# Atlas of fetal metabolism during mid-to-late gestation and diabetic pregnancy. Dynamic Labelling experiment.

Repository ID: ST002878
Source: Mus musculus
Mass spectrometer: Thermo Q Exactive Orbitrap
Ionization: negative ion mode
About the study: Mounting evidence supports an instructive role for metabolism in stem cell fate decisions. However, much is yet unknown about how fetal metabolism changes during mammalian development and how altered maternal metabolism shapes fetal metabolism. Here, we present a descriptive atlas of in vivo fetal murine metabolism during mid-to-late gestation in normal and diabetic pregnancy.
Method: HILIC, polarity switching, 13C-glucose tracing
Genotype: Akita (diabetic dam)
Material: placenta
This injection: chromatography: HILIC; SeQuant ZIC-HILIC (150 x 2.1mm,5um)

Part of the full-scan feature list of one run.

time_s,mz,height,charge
526,395.0616,1.7e5,-
526,293.0451,1.6e5,-
526,234.9123,1.4e5,-
526,228.0475,8.6e4,-
526,294.0483,6.4e4,-
526,285.0177,6.1e4,-
526,208.0165,5.5e4,-
526,179.0463,5.3e4,-
526,159.0282,5.0e4,-
526,177.0389,4.8e4,-
526,308.0973,4.5e4,-
526,439.0947,4.4e4,-
526,526.0632,4.1e4,-
526,320.0738,3.9e4,-
526,302.9850,3.5e4,-
526,348.9536,3.3e4,-
526,418.9719,3.2e4,-
526,408.9897,3.2e4,-
526,139.0417,2.9e4,-
526,160.9605,2.3e4,-
526,145.0496,2.1e4,-
526,644.1772,2.0e4,-
526,119.0333,1.9e4,-
526,145.0966,1.5e4,-
530,75.0072,1.1e5,-
530,125.0227,1.1e5,-
530,320.9954,1.0e5,-
530,117.0177,1.0e5,-
530,228.9951,9.5e4,-
530,99.0072,7.8e4,-
530,141.0176,7.1e4,-
530,252.9230,7.0e4,-
530,221.0108,6.6e4,-
530,215.0312,6.5e4,-
530,157.0101,5.9e4,-
530,360.0090,5.7e4,-
530,444.0892,5.2e4,-
530,342.9770,5.2e4,-
530,219.0471,5.1e4,-
530,281.0866,4.4e4,-
